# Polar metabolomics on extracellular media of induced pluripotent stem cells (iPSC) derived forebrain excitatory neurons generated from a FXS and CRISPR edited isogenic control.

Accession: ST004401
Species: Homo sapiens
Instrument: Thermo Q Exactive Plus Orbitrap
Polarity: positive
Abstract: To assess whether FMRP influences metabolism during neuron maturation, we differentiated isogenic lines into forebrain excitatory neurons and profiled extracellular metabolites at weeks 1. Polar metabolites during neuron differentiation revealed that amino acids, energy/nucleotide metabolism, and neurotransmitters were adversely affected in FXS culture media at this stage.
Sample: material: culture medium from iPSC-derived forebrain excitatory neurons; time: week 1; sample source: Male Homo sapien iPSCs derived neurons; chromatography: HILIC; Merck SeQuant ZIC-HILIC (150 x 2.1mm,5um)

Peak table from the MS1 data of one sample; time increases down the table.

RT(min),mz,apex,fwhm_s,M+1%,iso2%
9.69,147.076,3.5e5,23,-,-
9.69,142.026,7.3e4,16,-,-
9.69,109.040,5.2e4,38,-,-
9.69,258.046,4.9e4,32,-,-
9.69,232.997,4.3e4,32,-,-
9.69,170.065,4.1e4,15,-,-
9.69,450.024,4.0e4,20,-,-
9.69,140.107,4.0e4,76,-,-
9.69,217.154,3.9e4,13,-,-
9.69,178.035,3.6e4,45,-,-
9.69,194.137,3.4e4,39,-,-
9.69,103.055,3.2e4,31,-,-
9.69,152.107,3.0e4,41,-,-
9.69,108.081,3.0e4,48,-,-
9.71,70.066,3.1e5,33,12,-
9.71,455.038,2.2e5,29,-,-
9.71,332.108,1.8e5,16,-,-
9.71,527.158,9.1e4,22,-,-
9.71,122.060,6.3e4,35,-,-
9.71,133.097,4.0e4,36,-,-
9.71,140.002,3.9e4,28,-,-
9.71,859.076,3.8e4,19,-,-
9.71,208.108,3.8e4,15,-,-
9.71,208.170,3.6e4,23,-,-
9.71,238.144,3.1e4,25,-,-
9.71,215.158,3.0e4,15,-,-
9.73,411.062,3.8e5,23,-,-
9.73,74.061,3.4e5,39,-,-
9.73,433.044,3.2e5,25,28,-
9.73,295.150,1.7e5,15,-,-
9.73,240.017,7.6e4,29,-,-
9.73,118.083,7.4e4,13,-,-
9.73,214.002,7.2e4,28,-,-
9.73,428.043,6.1e4,22,-,-
9.73,232.140,5.0e4,12,-,-
9.73,643.052,4.8e4,16,-,-
9.73,650.070,4.7e4,20,-,-
9.73,224.114,4.7e4,31,-,-
9.73,881.068,4.0e4,17,-,-
9.73,135.092,3.1e4,10,-,-
9.73,164.070,2.8e4,13,-,-
9.76,449.021,2.4e5,26,-,-
9.76,217.032,8.8e4,16,-,-
9.76,665.046,8.7e4,23,-,-
9.76,466.994,5.1e4,16,-,-
9.76,105.074,4.6e4,57,-,-
9.76,413.059,4.3e4,25,-,-
9.76,206.093,3.7e4,29,-,-
9.76,319.133,3.1e4,26,-,-
9.76,154.061,2.9e4,60,-,-
9.78,221.003,6.0e4,28,-,-
9.78,158.084,4.5e4,36,-,-
9.78,865.091,3.2e4,16,-,-
9.78,121.084,3.2e4,6,-,-
9.81,218.125,1.5e5,12,-,-
9.81,261.121,5.1e4,23,-,-
9.81,188.082,4.9e4,23,-,-
9.81,97.029,3.9e4,22,-,-
9.81,280.162,3.2e4,10,-,-
9.83,190.097,2.1e5,26,-,-
9.83,282.082,1.4e5,12,-,-
9.83,166.097,1.2e5,29,-,-
9.83,450.101,8.3e4,29,-,-
9.83,234.087,4.1e4,10,-,-
9.83,277.093,4.0e4,7,-,-
9.83,126.103,3.7e4,26,-,-
9.86,190.119,6.9e4,12,-,-
9.86,192.077,5.0e4,29,-,-
9.86,163.075,4.3e4,20,-,-
9.86,435.041,4.1e4,22,-,-
9.86,154.050,3.7e4,52,-,-
9.86,180.138,3.7e4,12,-,-
9.86,202.108,3.4e4,16,-,-
9.86,304.064,3.3e4,9,-,-
9.86,269.211,3.3e4,42,-,-
9.86,176.071,2.2e4,19,-,-
9.88,123.055,4.4e5,17,-,-
9.88,264.071,5.1e4,12,-,-
9.88,265.139,3.8e4,9,-,-
9.88,176.082,2.6e4,17,-,-
9.90,150.091,6.3e4,25,-,-
9.90,149.096,4.8e4,78,-,-
9.90,135.092,4.1e4,12,-,-
9.90,178.097,3.9e4,19,-,-
9.90,192.102,3.3e4,19,-,-
9.93,168.102,4.0e4,44,-,-
9.93,152.107,2.9e4,12,-,-
9.95,105.104,1.3e5,6,-,-
9.95,112.040,5.3e4,35,-,-
9.95,181.097,5.0e4,28,-,-
9.95,244.066,3.9e4,9,-,-
9.95,221.074,3.2e4,10,-,-
9.95,232.040,3.0e4,20,-,-
9.98,582.273,5.0e4,42,-,-
9.98,260.983,4.8e4,9,-,-
9.98,167.013,4.0e4,12,-,-
10.00,128.954,3.4e5,7,-,-
10.00,178.059,3.3e5,17,-,-
10.00,445.165,6.6e4,13,-,-
10.00,209.128,4.1e4,42,-,-
10.00,137.107,2.7e4,22,-,-
10.00,254.979,2.5e4,12,-,-
10.00,283.165,2.5e4,7,-,-
10.03,104.101,1.4e5,22,-,-
10.03,358.972,4.2e4,10,-,-
10.03,134.081,3.4e4,45,-,-
10.03,143.049,3.1e4,15,-,-
10.05,167.154,1.3e5,39,-,-
10.05,96.958,7.2e4,57,-,-
10.07,115.095,5.1e4,23,-,-
10.07,203.956,3.3e4,49,-,-
10.07,165.071,3.2e4,12,-,-
10.10,118.091,8.2e4,20,-,-
10.10,129.139,5.0e4,63,-,-
10.10,163.075,4.0e4,13,-,-
10.10,91.095,4.0e4,71,-,-
10.12,186.944,9.4e4,55,-,-
10.12,106.053,4.1e4,54,-,-
10.12,170.129,3.0e4,23,-,-
10.12,238.144,2.7e4,22,-,-
10.15,200.041,7.8e4,45,-,-
10.15,188.129,3.1e4,22,-,-
10.15,218.039,2.7e4,33,-,-
10.17,124.041,1.9e5,14,-,-
10.17,143.118,1.1e5,23,-,-
10.17,202.922,9.5e4,52,-,-
10.17,120.972,8.2e4,52,-,-
10.17,221.074,4.2e4,13,-,-
10.17,226.936,4.1e4,51,-,-
10.17,212.033,2.7e4,16,-,-
10.19,181.031,7.2e4,48,-,-
10.19,186.912,5.4e4,49,-,-
10.19,251.989,4.3e4,20,-,-
10.19,171.959,3.5e4,55,-,-
10.19,74.101,2.7e4,12,-,-
10.19,219.072,2.7e4,17,-,-
10.19,104.626,2.6e4,12,-,-
10.19,240.108,2.5e4,30,-,-
10.22,309.165,3.1e5,14,13,-
10.22,221.186,1.7e5,19,-,-
10.22,104.098,1.0e5,19,-,-
10.22,295.150,7.9e4,13,-,-
10.22,136.950,7.3e4,51,-,-
10.22,164.070,3.9e4,19,-,-
10.22,234.149,3.0e4,16,-,-
10.22,192.102,2.8e4,26,-,-
10.22,156.149,2.6e4,10,-,-
10.24,145.051,1.3e5,12,-,-
10.24,122.007,1.1e5,58,-,-
10.24,104.141,1.0e5,14,-,-
10.24,126.091,1.0e5,30,-,-
10.24,331.147,7.6e4,17,-,-
10.24,144.927,6.3e4,61,-,-
10.24,476.199,4.2e4,32,-,-
10.24,236.164,3.1e4,14,-,-
10.27,265.139,1.3e5,16,-,-
10.27,291.155,9.5e4,13,-,-
10.27,351.151,5.6e4,16,-,-
10.27,255.018,3.7e4,41,-,-
10.27,197.129,3.3e4,54,-,-
10.29,81.045,4.2e5,15,-,-
10.29,105.104,3.3e5,6,-,-
10.29,201.973,9.3e4,44,-,-
10.29,170.093,3.6e4,125,-,-
10.29,203.184,3.6e4,41,-,-
10.29,260.880,2.9e4,20,-,-
10.31,267.118,9.5e4,29,-,-
10.31,195.974,7.1e4,55,-,-
10.31,202.108,3.6e4,9,-,-
10.31,205.004,3.5e4,36,-,-
10.31,147.065,3.2e4,10,-,-
10.31,398.264,2.8e4,12,-,-
10.34,142.948,1.9e5,51,-,-
10.34,135.077,3.4e4,70,-,-
10.34,291.068,3.1e4,23,-,-
10.34,205.118,2.9e4,15,-,-
10.36,156.981,3.8e4,42,-,-
10.39,427.095,1.3e5,13,-,-
10.39,118.082,7.8e4,13,-,-
10.39,220.925,7.1e4,57,-,-
10.39,198.906,4.6e4,44,-,-
10.39,182.092,3.7e4,82,-,-
10.39,113.030,3.4e4,23,-,-
10.41,139.098,2.5e5,32,-,-
10.41,197.008,7.5e4,57,-,-
10.41,162.929,6.7e4,54,-,-
10.41,118.092,6.7e4,7,-,-
10.41,167.013,3.7e4,47,-,-
10.41,149.071,3.6e4,96,-,-
10.41,131.082,3.5e4,144,-,-
10.41,244.902,2.6e4,29,-,-
10.41,103.055,2.5e4,7,-,-
10.41,145.047,2.4e4,12,-,-
10.44,95.061,4.8e5,9,-,-
10.44,266.109,1.7e5,29,-,-
10.44,163.098,1.2e5,33,-,-
10.44,217.950,1.1e5,52,-,-
10.44,233.124,5.5e4,17,-,-
10.44,449.077,4.2e4,9,-,-
10.44,174.076,3.4e4,12,-,-
10.44,118.074,3.1e4,25,-,-
10.44,132.056,2.9e4,36,-,-
10.44,179.093,2.7e4,15,-,-
10.44,142.098,2.6e4,12,-,-
10.46,222.920,5.4e4,52,-,-
10.46,262.907,3.5e4,32,-,-
10.46,205.086,3.2e4,12,-,-
10.46,146.060,3.0e4,16,-,-
10.46,126.037,2.8e4,9,-,-
10.46,143.011,2.0e4,12,-,-
10.46,196.133,2.0e4,10,-,-
10.51,295.094,1.2e5,12,-,-
10.51,464.129,6.4e4,15,-,-
10.51,155.982,6.3e4,44,-,-
10.51,130.098,4.9e4,33,-,-
10.51,175.144,4.8e4,31,-,-
10.51,174.149,4.1e4,205,-,-
10.51,137.082,4.0e4,86,-,-
10.51,204.066,3.5e4,9,-,-
10.51,122.067,3.5e4,25,-,-
10.51,104.037,3.3e4,16,-,-
10.51,187.108,3.2e4,45,-,-
10.51,134.081,2.8e4,12,-,-
10.51,283.165,2.4e4,9,-,-
10.51,257.149,2.1e4,12,-,-
10.53,81.045,3.1e5,36,-,-
10.53,442.147,2.6e5,13,18,-
10.53,203.007,1.6e5,49,-,-
10.53,118.082,8.4e4,10,-,-
10.53,280.162,3.1e4,30,-,-
10.53,185.128,2.3e4,13,-,-
10.56,115.050,3.7e4,122,-,-
10.56,126.103,3.2e4,41,-,-
10.56,150.091,3.0e4,111,-,-
10.56,176.924,2.7e4,16,-,-
10.56,236.073,2.5e4,25,-,-
10.56,137.046,2.0e4,16,-,-
10.56,261.946,1.9e4,12,-,-
10.58,95.061,4.8e5,9,-,-
10.58,120.081,3.9e5,105,-,-
10.58,164.930,1.6e5,54,-,-
10.58,118.091,8.3e4,73,-,-
10.58,94.066,7.2e4,29,-,-
10.58,154.098,3.9e4,76,-,-
10.58,238.898,3.6e4,48,-,-
10.58,159.100,2.6e4,20,-,-
10.58,297.916,2.6e4,9,-,-
10.58,354.036,2.4e4,9,-,-
10.58,168.065,2.1e4,12,-,-
10.58,150.103,2.0e4,12,-,-
10.61,224.114,3.6e4,66,-,-
10.61,220.097,2.9e4,10,-,-
10.61,105.074,2.7e4,50,-,-
10.61,183.975,2.5e4,12,-,-
10.61,81.070,2.4e4,29,-,-
10.61,118.079,2.2e4,10,-,-
10.61,171.117,2.2e4,10,-,-
10.63,218.984,1.1e5,55,-,-
10.63,223.955,7.8e4,35,-,-
10.63,201.984,3.8e4,13,-,-
10.63,122.060,3.2e4,42,-,-
10.63,167.093,3.2e4,111,-,-
10.63,195.113,3.1e4,36,-,-
10.65,186.149,2.9e4,17,-,-
10.65,118.099,2.5e4,33,-,-
10.65,336.092,2.5e4,12,-,-
10.65,184.133,2.3e4,23,-,-
10.68,323.145,8.5e4,19,-,-
10.68,239.932,4.8e4,54,-,-
10.70,134.118,1.3e5,23,-,-
10.70,170.129,2.7e4,86,-,-
10.73,156.150,3.0e4,18,-,-
10.73,177.958,2.7e4,28,-,-
10.73,179.118,2.4e4,19,-,-
10.75,320.001,4.7e4,13,-,-
10.75,178.035,3.2e4,137,-,-
10.75,137.107,2.9e4,138,-,-
10.75,164.082,2.4e4,25,-,-
10.78,300.969,1.5e5,15,-,-
10.78,199.108,2.3e4,54,-,-
10.78,165.071,2.2e4,10,-,-
10.78,221.017,2.1e4,7,-,-
10.80,341.983,4.2e4,15,-,-
10.80,322.951,4.1e4,12,-,-
10.80,107.071,3.0e4,37,-,-
10.80,240.108,2.5e4,39,-,-
10.82,165.102,4.0e4,134,-,-
10.82,417.376,3.4e4,83,-,-
10.82,135.092,2.3e4,13,-,-
10.82,278.248,2.0e4,10,-,-
10.87,257.149,2.6e4,15,-,-
10.87,146.060,2.4e4,38,-,-
10.90,95.061,4.8e5,18,-,-
10.90,239.922,3.6e4,9,-,-
10.90,232.170,2.6e4,31,-,-
10.92,111.056,4.6e5,15,-,-
10.92,278.987,1.1e5,31,-,-
10.92,398.936,3.2e4,13,-,-
10.92,429.278,3.1e4,108,-,-
10.92,82.053,2.9e4,22,-,-
10.92,241.180,2.6e4,69,-,-
10.92,119.093,1.9e4,23,-,-
10.95,223.945,5.5e4,7,-,-
10.95,168.102,3.0e4,25,-,-
10.95,420.918,2.9e4,23,-,-
10.95,286.237,2.4e4,35,-,-
10.95,340.267,2.1e4,20,-,-
10.97,257.006,1.6e5,29,-,-
10.97,284.197,1.4e5,37,-,-
10.97,218.975,1.3e5,23,-,-
10.97,260.001,9.9e4,25,-,-
10.97,118.082,9.1e4,32,-,-
10.97,244.023,8.8e4,23,-,-
10.97,212.084,7.3e4,54,-,-
10.97,281.920,4.3e4,22,-,-
10.97,379.896,3.8e4,20,-,-
10.97,204.995,2.9e4,19,-,-
10.97,275.175,2.3e4,13,-,-
10.97,238.144,2.3e4,35,-,-
10.97,97.085,2.0e4,9,-,-
10.97,186.149,1.9e4,7,-,-
10.97,206.154,1.7e4,10,-,-
10.99,202.997,1.6e5,23,-,-
10.99,401.869,5.3e4,16,-,-
10.99,214.082,3.7e4,16,-,-
10.99,104.037,3.0e4,20,-,-
10.99,190.071,3.0e4,12,-,-
10.99,142.098,2.5e4,22,-,-
10.99,278.862,2.5e4,13,-,-
10.99,405.913,2.4e4,13,-,-
10.99,108.081,2.1e4,16,-,-
11.02,212.106,6.7e4,20,-,-
11.02,174.076,6.6e4,18,-,-
11.02,276.964,6.5e4,16,-,-
11.02,127.123,6.0e4,109,-,-
11.02,212.087,5.5e4,32,-,-
11.02,215.094,4.1e4,29,-,-
11.02,417.846,3.2e4,15,-,-
11.02,376.820,2.3e4,13,-,-
11.02,162.076,2.1e4,7,-,-
11.04,168.069,4.3e5,73,8,-
11.04,292.942,9.8e4,16,-,-
11.04,396.913,5.6e4,15,-,-
11.04,118.075,3.0e4,6,-,-
11.04,154.053,2.5e4,9,-,-
11.04,480.791,2.4e4,12,-,-
11.04,188.092,2.0e4,25,-,-
11.04,187.144,1.9e4,10,-,-
11.07,142.939,3.6e5,22,-,-
11.07,350.931,4.6e4,9,-,-
11.07,166.014,4.2e4,16,-,-
11.07,475.836,3.7e4,13,-,-
11.07,322.946,3.6e4,16,-,-
11.07,206.025,3.5e4,60,-,-
11.07,486.859,3.3e4,7,-,-
11.07,252.977,3.2e4,7,-,-
11.07,391.958,2.6e4,7,-,-
11.07,232.118,2.5e4,13,-,-
11.07,309.963,2.4e4,10,-,-
11.07,203.107,2.3e4,25,-,-
11.09,221.008,5.6e4,23,-,-
11.09,470.881,4.8e4,10,-,-
11.09,366.909,4.6e4,12,-,-
11.09,371.864,3.6e4,12,-,-
11.09,185.128,2.5e4,25,-,-
11.09,128.090,2.4e4,7,-,-
11.09,85.051,2.3e4,7,-,-
11.12,118.090,8.2e4,28,-,-
11.12,74.099,6.7e4,16,-,-
11.12,465.926,3.2e4,9,-,-
11.12,278.202,2.3e4,19,-,-
11.12,194.154,1.9e4,13,-,-
11.14,262.888,2.0e5,22,-,-
11.14,212.105,5.0e4,53,-,-
11.14,220.916,3.2e4,18,-,-
11.14,250.093,2.1e4,15,-,-
11.16,111.056,4.3e5,10,-,-
11.16,297.897,8.9e4,19,-,-
11.16,182.085,7.7e4,15,-,-
11.16,198.080,6.6e4,31,-,-
11.16,382.836,6.5e4,18,-,-
11.16,285.964,3.8e4,18,-,-
11.16,338.924,3.5e4,19,-,-
11.16,354.026,3.3e4,19,-,-
11.16,374.941,3.0e4,15,-,-
11.16,181.097,2.8e4,45,-,-
11.16,212.081,2.5e4,12,-,-
11.16,113.035,2.5e4,23,-,-
11.16,190.134,1.8e4,16,-,-
11.19,114.092,4.1e5,55,-,-
11.19,95.061,3.9e5,9,-,-
11.19,183.965,8.1e4,22,-,-
11.19,284.870,4.0e4,25,-,-
11.19,236.985,3.9e4,20,-,-
11.19,252.144,3.3e4,221,-,-
11.19,170.081,3.3e4,115,-,-
11.19,156.150,2.5e4,32,-,-
11.19,112.040,2.2e4,13,-,-
11.19,226.107,2.2e4,18,-,-
11.19,110.097,1.7e4,19,-,-
